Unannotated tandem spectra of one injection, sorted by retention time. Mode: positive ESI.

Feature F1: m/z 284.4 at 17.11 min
M/Z,relative abundance
201.0,14
207.1,12
209.2,13
212.0,3
221.1,3
222.9,7
225.1,18
226.0,2
227.0,11
231.0,7
239.2,4
240.2,12
241.0,33
247.1,60
251.1,8
253.1,9
256.0,7
256.9,8
258.1,5
261.1,4
264.2,21
265.1,100
265.7,14
266.2,27
267.1,24
269.0,7
269.9,4
271.1,12
272.7,10
281.7,2
284.7,14

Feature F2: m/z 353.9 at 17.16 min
M/Z,relative abundance
253.3,5
259.0,2
267.0,2
271.9,3
295.3,2
309.4,3
313.2,30
314.3,18
314.8,7
315.2,3
316.6,2
319.0,3
329.2,22
329.9,11
331.3,100
331.8,29
332.5,29
333.3,18
334.1,6
334.8,7
335.4,7
336.2,16
337.0,4
338.0,2
339.1,3
349.6,5
350.6,3

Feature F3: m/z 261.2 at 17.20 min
M/Z,relative abundance
201.1,21
203.2,7
205.1,45
211.1,10
213.0,6
215.2,34
217.0,31
220.0,27
225.1,3
229.9,4
234.2,20
238.9,9
240.1,33
241.0,18
242.0,6
243.2,100
244.0,43
244.4,16
247.0,7
259.0,13
261.0,8

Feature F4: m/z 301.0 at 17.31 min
M/Z,relative abundance
201.0,5
202.5,11
203.1,3
204.3,21
225.1,8
227.1,25
237.1,7
240.2,100
240.8,13
243.3,7
244.0,37
245.3,18
254.0,3
255.0,19
260.3,14
263.3,35
264.3,5
265.0,15
268.1,61
268.6,6
269.2,17
271.2,33
272.2,41
276.7,99
279.8,43
281.0,95
281.7,29
283.0,98
283.3,19
283.9,27
284.8,4
287.8,5
288.9,4
297.2,22
299.1,41
301.4,4

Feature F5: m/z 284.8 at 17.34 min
M/Z,relative abundance
201.2,21
202.0,10
205.0,19
205.5,9
207.2,8
209.3,7
210.3,19
215.1,8
217.2,15
222.1,12
225.1,11
226.2,11
231.3,8
233.2,20
237.0,3
240.2,13
241.2,9
243.0,7
246.1,7
247.1,42
251.2,17
255.1,12
264.3,4
265.1,100
266.2,94
267.1,9
268.2,31
271.1,7
271.7,7
283.2,8
284.6,6

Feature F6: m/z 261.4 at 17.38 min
M/Z,relative abundance
202.0,16
204.0,6
205.0,14
211.2,3
213.0,5
215.1,29
216.0,24
217.2,12
218.1,12
224.1,62
226.1,8
230.4,16
231.1,16
233.2,5
241.1,100
242.0,42
243.2,72
244.0,30
258.8,6
259.6,10

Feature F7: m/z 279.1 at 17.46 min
M/Z,relative abundance
201.1,31
201.4,2
203.0,6
204.2,3
205.0,17
209.2,5
217.2,8
219.0,100
219.2,7
220.0,26
221.0,51
222.0,6
222.7,24
232.2,2
233.0,8
235.1,21
237.1,4
241.3,10
242.0,3
243.1,12
244.1,6
247.1,10
249.6,2
250.2,12
250.8,5
252.1,4
256.8,8
259.1,41
260.2,17
261.4,26
262.0,6
263.0,4
268.0,5
275.8,5
279.0,7

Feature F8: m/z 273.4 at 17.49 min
M/Z,relative abundance
201.1,13
207.0,10
211.1,12
213.1,3
215.2,4
217.1,13
219.3,6
227.4,6
235.2,21
235.9,15
236.9,3
238.1,7
239.1,6
240.3,14
243.1,2
244.6,7
253.1,32
253.9,12
255.2,100
256.1,70
257.1,9
270.2,24
271.2,5
273.3,12

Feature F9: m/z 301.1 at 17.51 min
M/Z,relative abundance
204.1,16
207.1,27
211.0,21
217.0,20
219.1,15
226.1,12
230.1,12
235.1,14
239.1,11
240.2,100
241.2,37
243.2,9
245.2,2
246.2,24
252.9,17
253.4,7
254.4,16
255.1,7
263.2,6
265.4,7
266.4,16
267.9,4
278.9,8
280.6,11
281.3,34
282.1,11
283.0,22
284.2,4
285.3,11
288.6,6
300.7,15

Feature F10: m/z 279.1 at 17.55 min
M/Z,relative abundance
201.0,29
203.1,4
205.1,10
205.8,10
207.1,3
209.1,6
219.0,100
221.1,27
223.3,3
230.1,5
231.1,12
235.1,10
241.1,6
242.1,3
243.2,19
246.9,2
257.2,4
258.1,2
259.1,32
260.2,17
261.1,31
263.0,6
266.5,6

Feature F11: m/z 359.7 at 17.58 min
M/Z,relative abundance
341.3,100
341.7,15
342.3,18

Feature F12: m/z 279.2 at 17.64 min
M/Z,relative abundance
201.0,11
203.1,8
204.1,3
214.9,3
219.0,100
220.0,3
221.0,19
221.9,9
235.3,15
236.1,3
237.0,4
241.1,8
243.3,13
244.1,3
248.0,2
251.1,4
259.1,11
260.1,10
261.2,25

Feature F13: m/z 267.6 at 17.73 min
M/Z,relative abundance
200.8,3
205.2,7
208.9,2
209.4,3
211.0,4
221.1,5
223.3,4
226.8,3
229.0,11
231.0,6
235.9,8
237.0,4
238.7,2
247.1,14
248.1,7
249.1,100
250.1,5
254.2,5
254.9,4
267.7,3

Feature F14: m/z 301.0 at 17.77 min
M/Z,relative abundance
201.0,13
204.1,15
211.2,3
217.1,11
219.1,4
225.1,9
226.3,15
227.1,16
237.7,6
239.2,11
240.2,100
240.6,11
241.3,24
242.8,22
244.9,28
245.9,53
246.1,4
248.8,6
251.1,18
253.0,15
255.1,6
256.0,6
257.1,8
259.1,20
263.0,13
264.3,15
268.3,9
270.1,3
276.6,3
281.2,21
282.0,3
283.0,53
284.1,19
285.3,20
286.2,28
297.2,7

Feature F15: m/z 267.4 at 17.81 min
M/Z,relative abundance
206.0,3
206.9,4
209.1,13
210.0,6
211.0,10
211.8,4
221.0,10
222.0,3
229.4,4
231.1,14
233.1,7
235.1,4
239.2,3
247.1,15
249.1,100
250.0,8
251.1,4
264.1,5

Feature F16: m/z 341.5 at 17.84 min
M/Z,relative abundance
207.1,27
215.0,4
243.3,20
247.2,16
249.2,32
266.0,7
267.2,100
268.1,7
283.1,4
285.2,92
285.5,7
286.2,12
289.2,12
293.3,9
296.1,3
303.1,24
304.1,37
304.6,4
315.5,39
317.8,3
321.0,10
321.9,12
323.2,4
324.1,15
325.1,12
329.4,15
331.2,18

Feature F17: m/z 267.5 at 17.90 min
M/Z,relative abundance
205.0,8
205.6,2
207.1,2
208.0,5
209.1,13
210.0,5
210.9,11
212.1,2
229.1,5
231.1,11
232.1,2
238.9,6
243.8,3
247.1,17
248.0,10
249.2,100
249.7,9
250.2,7

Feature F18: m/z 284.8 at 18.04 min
M/Z,relative abundance
201.0,23
205.2,9
209.0,7
210.1,3
213.2,22
214.0,5
215.0,32
219.0,9
223.2,7
225.0,5
225.8,6
227.1,12
229.1,19
229.4,8
233.6,2
234.8,4
237.2,10
238.9,16
240.2,5
241.2,8
247.2,40
248.2,17
251.1,4
254.3,5
256.3,12
257.0,5
265.2,100
266.2,30
267.2,23
267.4,4
283.0,8

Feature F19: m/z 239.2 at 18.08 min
M/Z,relative abundance
201.2,18
203.1,9
204.9,3
209.1,100
210.1,45
210.9,8
219.1,35
220.2,8
221.2,77
221.8,10
224.9,4
239.5,7

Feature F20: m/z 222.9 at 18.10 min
M/Z,relative abundance
203.0,65
204.0,20
205.1,100
206.1,9
220.9,3

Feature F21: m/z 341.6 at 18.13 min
M/Z,relative abundance
200.9,2
207.0,12
209.1,6
215.0,15
230.9,2
249.0,4
265.1,7
267.2,100
267.8,20
282.2,13
285.2,39
286.2,10
298.6,11
305.7,6
307.0,6
318.7,4
322.0,3
327.1,3
337.3,9
341.7,10

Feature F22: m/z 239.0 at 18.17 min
M/Z,relative abundance
201.1,5
203.1,19
209.1,100
210.0,10
211.1,6
219.2,23
221.1,76
222.1,8
227.1,3

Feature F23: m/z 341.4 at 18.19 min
M/Z,relative abundance
201.1,9
206.1,12
215.2,7
235.1,3
239.3,5
244.0,14
249.1,18
266.2,6
267.2,6
279.3,3
283.2,5
285.3,100
286.3,13
287.2,16
299.3,4
303.9,6
307.1,7
309.3,22
311.0,13
313.2,8
321.3,48
323.1,29
329.4,2
335.5,5

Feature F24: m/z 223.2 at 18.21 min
M/Z,relative abundance
203.1,100
204.1,7
204.3,2
205.1,54
206.1,3
207.0,12
209.1,19

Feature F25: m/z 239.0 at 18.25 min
M/Z,relative abundance
201.1,2
203.1,7
203.7,6
207.1,3
209.0,100
210.1,15
211.0,4
219.0,36
220.1,11
221.1,42
228.0,9

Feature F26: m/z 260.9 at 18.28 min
M/Z,relative abundance
201.1,28
202.1,18
202.8,4
204.9,5
213.2,23
215.0,7
217.2,23
219.3,4
221.1,17
222.9,23
231.1,49
231.7,3
233.0,14
236.8,27
239.9,8
241.1,27
242.2,9
243.2,100
257.5,5

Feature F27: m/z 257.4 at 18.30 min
M/Z,relative abundance
201.1,22
209.1,7
210.0,4
211.1,16
212.1,2
212.9,7
214.9,2
216.3,7
219.2,18
221.2,2
228.0,10
229.1,8
237.1,100
238.1,14
239.1,40
240.5,3
241.2,3
242.1,6
243.1,6
257.2,13
257.6,5

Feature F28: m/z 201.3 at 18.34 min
M/Z,relative abundance
201.1,100

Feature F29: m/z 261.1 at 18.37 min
M/Z,relative abundance
201.2,19
202.0,15
203.2,10
205.2,10
210.9,18
213.1,32
216.2,8
217.0,46
222.9,14
225.0,7
229.8,13
232.9,10
237.7,14
239.0,21
239.5,24
240.0,15
241.0,100
242.0,85
243.2,62
244.0,75
250.8,7
257.1,43

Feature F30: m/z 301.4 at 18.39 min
M/Z,relative abundance
202.1,18
204.0,26
205.0,17
207.1,91
216.0,15
223.0,21
227.2,31
227.9,13
231.1,20
239.0,15
240.2,81
241.2,49
243.1,30
245.1,23
255.2,50
257.1,7
260.0,51
260.4,10
263.2,49
264.1,16
265.1,16
269.1,14
271.1,17
279.0,12
279.9,44
281.1,87
282.1,14
283.5,100
284.2,25
285.3,28
286.4,28
289.1,49
297.6,11
298.0,13
299.2,27
301.1,70

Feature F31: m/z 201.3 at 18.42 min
M/Z,relative abundance
201.1,100

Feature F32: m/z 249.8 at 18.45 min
M/Z,relative abundance
202.0,4
203.2,19
204.2,6
205.1,20
208.1,5
212.0,6
213.0,3
215.1,5
215.9,4
218.3,3
220.0,3
230.2,7
231.1,100
232.2,9
232.9,10
233.4,4
239.1,10

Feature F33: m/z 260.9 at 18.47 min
M/Z,relative abundance
201.1,47
202.2,6
205.1,3
214.9,13
217.0,41
218.1,15
219.0,4
224.6,7
225.0,4
227.9,11
229.1,10
229.9,5
231.0,19
241.1,100
242.0,5
243.0,15
250.1,6
250.6,9
260.5,17

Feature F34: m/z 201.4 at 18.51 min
M/Z,relative abundance
201.1,100

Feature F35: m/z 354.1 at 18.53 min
M/Z,relative abundance
251.2,3
275.2,3
313.3,19
314.5,15
314.8,3
316.5,6
318.1,4
329.3,18
330.1,12
331.3,100
332.2,45
332.6,19
333.0,4
333.7,9
334.1,3
334.9,8
335.9,3
351.1,2
354.1,3

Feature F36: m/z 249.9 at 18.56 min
M/Z,relative abundance
202.9,9
203.9,13
205.4,6
206.0,7
206.9,2
208.2,6
212.0,6
213.1,18
214.0,5
217.0,6
220.1,12
223.2,2
227.0,4
230.0,9
231.1,100
232.1,42
233.1,52
233.9,5
235.1,5
238.9,4
239.6,8
249.5,7

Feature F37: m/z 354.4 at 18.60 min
M/Z,relative abundance
295.2,5
313.3,19
314.1,8
314.6,11
329.5,11
330.1,13
331.3,100
332.1,35
332.9,15
333.7,6
334.4,4
335.1,12
338.6,3
349.0,2
351.5,3

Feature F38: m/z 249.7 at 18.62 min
M/Z,relative abundance
201.7,8
203.2,10
204.0,2
213.0,11
217.1,26
221.9,6
223.2,2
229.0,3
230.1,35
231.1,100
232.1,35
233.1,23
233.5,8
234.9,20
236.0,6

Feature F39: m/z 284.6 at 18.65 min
M/Z,relative abundance
201.0,16
209.1,3
210.9,10
215.2,10
218.3,5
219.0,2
221.1,7
223.1,7
224.1,13
229.0,7
230.9,3
237.0,5
239.1,8
240.1,15
241.2,8
243.2,5
247.2,44
249.2,3
254.2,11
262.9,8
264.2,9
265.3,92
266.1,100
267.2,34
268.1,9
271.0,4
272.1,29

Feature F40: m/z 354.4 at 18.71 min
M/Z,relative abundance
221.3,3
251.1,2
266.9,2
313.3,23
314.1,15
315.0,2
329.2,17
329.7,9
331.3,100
332.2,31
332.6,15
333.3,6
334.2,5
335.2,10
335.6,3
336.4,3
337.0,3

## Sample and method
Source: Glutamicibacter arilaitensis
Instrument: impact
Sample: treatment: untreated (no desferrioxamine); medium: 10% liquid cheese curd medium; setting: large scale culture; strain: JB182
Project: fractionated extractions JB182 qTOF Fractions D E F
